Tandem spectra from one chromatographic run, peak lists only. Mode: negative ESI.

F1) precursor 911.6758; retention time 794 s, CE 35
116.946 56
192.797 73
207.070 100
335.907 77
379.913 89
542.612 95

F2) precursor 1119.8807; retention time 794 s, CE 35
136.856 3
141.044 3
163.091 3
348.419 4
406.474 4
468.491 5
489.879 4
769.883 4
850.271 4
881.540 5
941.780 100
1055.867 14
1099.092 5

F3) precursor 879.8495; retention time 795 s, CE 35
243.171 5
255.231 9
429.168 5
496.567 5
528.201 5
564.259 5
566.200 5
615.580 5
699.556 15
700.561 27
701.560 66
707.704 5
716.313 5
741.604 10
742.607 17
743.607 62
833.655 100
879.851 35

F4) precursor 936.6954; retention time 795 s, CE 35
97.051 42
184.921 67
201.979 68
225.178 84
262.851 72
319.172 68
331.194 78
408.110 88
468.075 100

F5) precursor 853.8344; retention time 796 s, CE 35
119.137 64
133.031 62
154.973 76
160.816 84
171.905 69
255.232 100

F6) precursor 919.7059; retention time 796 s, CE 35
741.605 21
742.607 100
874.703 40

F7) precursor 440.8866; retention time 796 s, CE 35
71.879 10
142.106 9
146.960 23
174.955 100
198.939 8
304.913 81

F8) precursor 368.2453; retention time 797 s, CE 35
93.931 32
224.076 65
260.714 44
296.098 60
324.091 100

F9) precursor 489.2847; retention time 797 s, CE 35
68.995 29
84.990 21
98.935 19
112.985 100
114.137 17
142.983 23
218.226 20
224.824 19
309.086 19

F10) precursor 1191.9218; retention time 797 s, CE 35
114.908 11
154.837 13
192.970 12
226.102 15
346.677 14
358.399 15
420.003 13
522.494 15
804.787 17
997.788 21
1013.820 100
1055.867 100
1061.002 17

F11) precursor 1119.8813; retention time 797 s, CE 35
122.128 6
123.094 6
123.882 5
124.883 6
134.161 6
187.148 8
283.306 9
292.323 9
356.076 8
505.126 8
941.778 14
942.289 9
942.784 100
1015.161 11

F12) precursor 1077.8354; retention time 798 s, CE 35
122.036 6
187.902 8
262.084 8
279.838 9
460.389 9
492.537 11
567.677 8
941.779 100
1013.814 22

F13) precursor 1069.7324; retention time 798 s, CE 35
130.089 19
223.102 26
249.822 26
383.435 27
515.247 31
891.622 99
933.658 62
1023.733 100

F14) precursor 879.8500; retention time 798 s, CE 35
162.124 6
173.091 6
203.215 6
255.231 8
275.117 7
281.247 9
308.340 6
368.334 6
398.180 7
540.320 6
699.557 11
700.561 26
701.559 100
741.604 9
742.606 10
743.607 69
833.656 94
879.849 32

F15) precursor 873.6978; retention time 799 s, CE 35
97.984 22
112.985 32
197.807 28
203.119 37
259.211 35
271.046 36
303.847 41
438.379 37
513.823 35
583.008 43
653.310 38
692.912 35
741.604 100
764.203 39

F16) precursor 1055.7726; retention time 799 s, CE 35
174.023 74
191.024 86
196.869 95
267.321 89
417.171 100
439.774 100
566.787 90
634.530 92

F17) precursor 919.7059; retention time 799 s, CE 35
741.604 20
742.606 100
874.702 45

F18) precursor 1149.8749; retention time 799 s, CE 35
128.957 10
134.146 9
150.807 10
156.829 11
489.124 15
746.806 17
878.896 15
1014.820 100
1079.295 13

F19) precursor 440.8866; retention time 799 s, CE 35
98.983 9
109.087 10
146.960 36
174.955 100
285.153 11
304.913 85
308.926 9
333.998 9

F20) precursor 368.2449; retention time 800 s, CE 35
93.032 50
224.075 54
296.097 61
324.092 100

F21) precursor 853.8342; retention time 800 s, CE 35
112.026 12
112.136 12
121.933 13
121.988 14
124.880 12
170.908 18
224.027 18
225.255 20
230.871 19
255.232 54
277.277 19
283.263 41
327.850 19
358.155 19
771.716 22
774.195 27
853.832 100

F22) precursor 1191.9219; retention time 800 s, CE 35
146.905 7
574.384 11
1013.820 100
1025.810 15
1055.865 83

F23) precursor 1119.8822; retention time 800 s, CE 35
109.961 3
122.161 4
135.024 4
137.091 4
144.011 4
204.023 4
204.246 4
254.082 4
358.078 5
381.338 5
423.042 5
441.151 5
521.988 5
525.545 6
695.658 6
941.780 100
1055.862 10

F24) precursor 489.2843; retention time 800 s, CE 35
68.995 17
71.056 15
85.107 15
112.985 100
183.812 13
361.174 16

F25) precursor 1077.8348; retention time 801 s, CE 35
131.063 6
159.202 6
239.028 8
255.262 7
264.298 7
273.266 8
419.370 9
621.373 8
698.824 9
724.860 9
868.349 8
941.780 10
942.783 100

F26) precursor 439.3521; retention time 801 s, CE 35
80.077 27
99.953 30
120.853 29
166.923 100
212.797 34
234.911 32
302.899 28

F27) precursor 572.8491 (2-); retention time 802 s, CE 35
147.290 24
147.298 44
147.307 76
147.317 71
147.325 31
147.334 24
164.926 85
173.402 100
173.411 55
174.955 45
232.913 93
260.280 25
267.403 23
300.900 45
368.887 54
405.499 25
526.335 36
570.632 31

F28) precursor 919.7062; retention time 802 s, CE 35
741.605 22
742.607 100
874.703 36

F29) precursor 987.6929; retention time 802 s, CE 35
687.484 3
941.780 100

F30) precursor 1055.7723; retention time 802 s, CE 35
111.093 51
112.985 75
139.932 67
170.933 90
173.136 76
284.022 81
301.232 89
414.482 95
440.907 83
878.997 94
977.687 100

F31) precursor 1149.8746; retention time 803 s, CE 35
184.951 9
294.085 12
306.981 13
773.114 12
997.791 29
1013.820 100

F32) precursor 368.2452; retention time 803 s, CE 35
66.936 42
183.049 52
184.901 43
198.016 48
224.076 100
237.777 49
246.746 50
296.096 59
309.962 54
312.730 49
324.092 97

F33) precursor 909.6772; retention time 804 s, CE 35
97.001 41
99.954 42
109.150 44
110.148 42
188.056 67
233.058 79
280.887 79
517.719 88
789.877 98
830.796 100
900.817 89

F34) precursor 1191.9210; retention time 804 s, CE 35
122.832 10
133.046 8
188.891 11
205.971 9
243.195 11
243.262 10
245.832 11
385.019 13
713.626 11
732.327 12
998.789 15
1013.819 19
1014.821 100
1056.870 99
1058.840 12
1142.376 15

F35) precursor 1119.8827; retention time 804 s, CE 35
201.032 3
294.742 4
367.128 4
447.175 4
484.487 4
519.338 4
607.450 4
648.250 5
687.483 6
830.854 4
880.398 4
941.780 100
1055.867 9

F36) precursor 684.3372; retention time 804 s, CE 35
112.985 76
137.057 23
154.163 27
232.883 25
312.030 25
468.362 26
505.317 27
506.321 100
638.417 45

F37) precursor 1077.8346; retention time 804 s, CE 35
159.964 4
436.267 5
469.386 5
474.178 4
568.791 5
591.648 5
941.780 100
1013.815 13

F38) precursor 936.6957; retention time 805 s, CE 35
123.130 61
155.067 74
187.031 78
216.101 83
217.813 86
428.890 92
488.817 81
494.673 98
628.409 100

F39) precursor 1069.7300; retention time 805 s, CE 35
102.021 11
102.128 10
115.143 10
124.866 13
249.975 18
270.179 19
316.175 17
412.979 20
488.005 18
591.612 20
623.751 18
727.983 20
801.576 22
891.620 100
909.647 21
933.664 52
1023.732 91

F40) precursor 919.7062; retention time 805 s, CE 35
610.511 3
741.605 18
742.607 100
874.703 47

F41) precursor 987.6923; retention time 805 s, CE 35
112.985 3
941.781 100

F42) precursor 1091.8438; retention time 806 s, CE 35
204.125 71
281.214 88
290.757 74
378.817 85
457.687 100
463.544 88
513.998 78
660.207 98

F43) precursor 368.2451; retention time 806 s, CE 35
79.931 26
119.030 29
224.076 59
296.096 50
324.091 100

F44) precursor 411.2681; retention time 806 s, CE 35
70.015 35
78.918 100
99.119 43
108.919 35
150.998 34
217.791 35
225.745 35
335.211 39

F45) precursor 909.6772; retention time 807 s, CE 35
93.940 38
113.001 54
122.154 57
123.121 54
146.846 62
154.091 60
188.834 66
241.129 97
278.704 83
394.310 85
497.196 81
742.609 100

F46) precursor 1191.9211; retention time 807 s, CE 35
122.078 13
153.862 18
196.903 20
201.788 25
212.181 22
303.306 19
1013.823 27
1015.822 100
1027.812 31
1057.867 90

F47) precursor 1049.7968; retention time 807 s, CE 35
102.102 76
105.941 53
121.972 81
144.880 69
155.835 78
179.982 97
188.138 88
214.824 85
243.180 81
392.918 100
636.075 92
771.456 99

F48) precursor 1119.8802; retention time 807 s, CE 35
188.157 3
226.046 4
268.119 3
332.170 3
342.068 3
386.203 3
462.121 4
539.929 4
645.754 4
671.344 4
742.878 4
814.641 4
941.780 100
1055.866 7

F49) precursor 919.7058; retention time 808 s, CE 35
741.604 21
742.606 100
874.702 46

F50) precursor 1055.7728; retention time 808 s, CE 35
101.956 49
111.984 57
125.904 57
135.156 65
336.265 94
418.453 100
822.698 89

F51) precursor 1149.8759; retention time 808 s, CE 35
134.018 8
139.991 8
147.922 8
152.127 8
272.946 9
428.341 10
480.304 13
551.307 9
997.793 18
1013.821 100

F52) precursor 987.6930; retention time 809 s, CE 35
112.985 3
687.485 3
941.780 100

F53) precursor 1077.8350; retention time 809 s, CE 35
127.151 4
212.111 4
352.900 4
367.333 5
713.277 4
941.780 100
974.318 4
1013.816 10

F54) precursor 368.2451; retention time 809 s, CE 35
62.957 29
123.162 32
183.049 31
199.046 38
224.076 43
280.342 32
296.096 70
324.092 100

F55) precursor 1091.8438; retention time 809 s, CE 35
106.111 54
135.938 64
295.874 85
439.133 78
568.905 87
775.647 79
1004.697 100
1010.840 98
1023.504 90

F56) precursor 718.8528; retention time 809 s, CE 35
85.894 26
122.129 30
145.895 22
174.956 100
242.943 43
351.336 28
372.824 24
378.919 42
401.235 30
535.876 26

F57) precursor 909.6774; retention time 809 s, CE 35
122.074 48
152.877 68
174.143 76
227.029 77
253.996 77
449.847 82
501.905 84
654.816 90
822.647 88
831.754 100
889.943 95

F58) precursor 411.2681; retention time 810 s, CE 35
78.918 100
139.007 59
159.125 56
201.109 72
229.869 58
298.717 74

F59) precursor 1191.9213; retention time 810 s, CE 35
121.908 10
165.826 8
174.894 10
430.986 10
454.104 11
618.111 13
699.152 11
725.312 12
880.650 12
997.785 22
1010.107 12
1013.819 93
1055.866 100

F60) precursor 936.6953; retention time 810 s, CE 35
105.041 68
122.133 80
197.091 82
241.106 95
283.120 90
340.351 98
461.472 94
706.776 100

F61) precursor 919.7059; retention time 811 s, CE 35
741.605 20
742.607 100
874.703 38

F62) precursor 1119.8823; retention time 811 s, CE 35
371.913 3
620.038 3
687.488 4
941.779 100
1055.865 14
1105.343 3

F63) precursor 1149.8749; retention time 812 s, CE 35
123.012 6
287.881 11
422.435 10
555.892 12
563.703 10
622.236 11
723.411 11
763.395 10
905.134 10
989.946 12
997.790 20
1013.819 100

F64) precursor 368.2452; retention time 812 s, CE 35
149.046 37
224.076 70
278.205 38
296.096 75
324.092 100

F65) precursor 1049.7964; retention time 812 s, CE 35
107.987 39
124.970 54
173.174 73
209.961 72
229.205 96
246.849 90
253.165 80
298.241 77
348.192 100
451.450 86
616.818 84
643.324 92

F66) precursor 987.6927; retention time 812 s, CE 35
112.985 3
923.770 3
941.780 100

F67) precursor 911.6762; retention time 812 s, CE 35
103.879 46
117.836 53
121.967 63
122.133 64
122.138 65
151.949 77
160.994 83
209.134 81
214.275 89
231.998 84
531.536 94
656.486 93
781.594 100

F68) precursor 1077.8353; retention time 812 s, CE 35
112.962 3
122.069 7
122.074 4
212.799 5
234.192 5
258.816 5
341.215 5
446.888 6
513.874 5
649.642 7
712.730 6
941.098 6
941.780 12
942.783 100
942.871 4
1014.824 15

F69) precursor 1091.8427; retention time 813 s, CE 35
115.069 49
126.119 61
140.136 57
270.984 74
313.747 78
339.166 77
381.215 81
396.395 100
404.459 86
723.594 96
783.929 85
866.361 85
1048.828 90

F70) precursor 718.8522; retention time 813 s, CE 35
84.892 28
131.930 28
158.202 28
174.956 100
242.943 53
581.261 34

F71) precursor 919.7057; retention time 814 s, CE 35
741.604 23
742.606 100
874.702 40

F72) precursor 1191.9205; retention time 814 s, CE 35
122.015 5
139.843 5
189.149 7
444.144 8
556.988 8
997.785 21
1011.932 8
1013.818 88
1055.866 100

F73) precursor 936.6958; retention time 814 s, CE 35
101.908 53
104.917 48
116.025 68
118.076 54
142.044 71
180.026 78
224.046 87
617.923 95
668.720 82
671.816 83
693.509 88
911.624 94
924.172 100

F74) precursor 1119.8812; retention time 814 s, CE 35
170.178 4
187.926 4
190.943 3
336.754 4
356.179 5
404.986 4
457.478 5
474.652 4
525.824 5
558.160 5
616.972 5
705.812 5
740.013 5
941.780 10
942.783 100
990.154 5
997.807 4
1056.870 12

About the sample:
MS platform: Obitrap ID-X Tribrid
Run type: pooled QC
Method: HILIC, negative ESI, metabolomics
This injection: material: Bone
Title: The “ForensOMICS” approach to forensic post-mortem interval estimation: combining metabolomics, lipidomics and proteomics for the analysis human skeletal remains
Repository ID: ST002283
